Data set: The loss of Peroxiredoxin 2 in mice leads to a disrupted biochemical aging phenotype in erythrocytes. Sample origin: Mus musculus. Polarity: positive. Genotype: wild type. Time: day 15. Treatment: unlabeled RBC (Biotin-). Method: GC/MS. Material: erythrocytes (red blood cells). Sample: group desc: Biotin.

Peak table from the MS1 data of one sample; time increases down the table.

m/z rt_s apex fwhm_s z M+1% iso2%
161.2 371 2.5e5 2 - - -
102.1 371 2.4e5 2 - - -
113.0 371 2.2e5 1 - - -
107.1 371 2.1e5 2 1 13 27
166.1 371 2.1e5 2 - - -
175.2 371 1.8e5 2 - - -
290.4 371 1.8e5 2 - - -
256.1 371 1.7e5 1 1 24 -
308.8 371 1.6e5 2 - - -
287.2 371 1.5e5 2 - - -
203.3 371 1.4e5 1 - - -
239.2 371 1.4e5 2 - - -
202.3 371 1.4e5 1 - - -
279.4 371 1.3e5 2 - - -
307.0 371 1.2e5 1 - - -
86.1 371 1.2e5 1 - - -
266.1 371 1.1e5 2 - - -
288.0 371 1.1e5 2 - - -
88.1 371 1.1e5 1 - - -
51.2 371 1.1e5 2 - - -
54.0 371 7.4e4 1 - - -
67.0 371 6.5e4 2 - - -
83.0 371 6.3e4 2 - - -
257.3 371 6.1e4 2 - - -
99.1 371 6.1e4 2 - - -
94.9 371 5.8e4 1 - - -
268.1 371 2.6e5 1 - - -
60.1 371 2.6e5 1 - - -
79.1 371 2.6e5 2 - - -
56.1 371 2.4e5 1 - - -
85.0 371 2.2e5 1 - - -
220.2 371 2.0e5 2 - - -
69.1 371 2.0e5 2 - - -
164.1 371 1.9e5 2 - - -
106.1 371 1.8e5 2 - - -
309.6 371 1.8e5 2 - - -
186.9 371 1.5e5 1 - - -
288.5 371 1.5e5 2 - - -
101.1 371 1.4e5 2 - - -
129.5 371 1.4e5 2 - - -
66.1 371 1.3e5 2 - - -
305.1 371 1.3e5 1 - - -
229.1 371 1.2e5 1 - - -
128.9 371 1.1e5 2 - - -
218.3 371 9.3e4 2 - - -
84.0 371 8.8e4 2 - - -
237.0 371 8.3e4 1 - - -
143.2 371 8.3e4 3 - - -
142.4 371 8.0e4 1 - - -
159.1 371 7.6e4 2 - - -
68.1 371 7.4e4 3 - - -
53.2 371 7.1e4 2 - - -
201.3 371 6.6e4 1 - - -
126.3 372 1.1e5 2 - - -
53.0 372 7.1e4 2 - - -
157.2 372 6.8e4 1 - - -
52.2 372 5.9e4 2 - - -
158.2 372 1.1e5 2 - - -
128.1 373 2.4e5 2 - - -
96.1 373 8.7e4 3 - - -
169.0 373 6.7e4 2 - - -
100.0 374 2.4e5 2 - - -
171.0 374 1.6e5 1 - - -
144.2 374 1.0e5 3 - - -
98.1 374 8.2e4 2 - - -
169.3 374 7.9e4 2 - - -
159.8 374 7.7e4 2 - - -
126.9 374 7.5e4 1 - - -
127.6 374 9.5e4 2 - - -
120.1 374 5.9e4 1 - - -
146.3 376 9.7e4 3 - - -
131.1 377 7.1e4 1 - - -
192.1 377 8.0e4 2 - - -
57.0 377 6.6e4 2 - - -
149.2 378 7.0e4 3 - - -
72.2 379 1.6e5 2 - - -
66.1 379 8.0e4 1 - - -
283.1 379 8.7e4 1 - - -
120.1 379 6.0e4 1 - - -
96.0 379 7.9e4 4 - - -
145.8 380 5.9e4 1 - - -
192.2 381 9.7e4 2 - - -
281.1 383 1.1e5 7 - - -
341.3 383 5.8e4 4 - - -
206.6 383 1.1e5 4 - - -
71.7 384 1.1e5 1 - - -
189.2 384 6.3e4 1 - - -
151.0 384 1.5e5 1 1 11 17
188.2 384 1.1e5 1 - - -
316.1 384 1.3e5 1 - - -
209.1 384 1.1e5 4 - - -
266.2 384 7.5e4 1 - - -
431.2 384 6.4e4 1 - - -
174.1 384 5.8e4 1 - - -
100.2 385 7.4e4 4 - - -
120.1 385 7.0e4 1 - - -
146.0 385 7.7e4 2 - - -
59.1 385 7.7e4 4 - - -
281.4 385 7.4e4 1 - - -
193.2 385 5.9e4 3 - - -
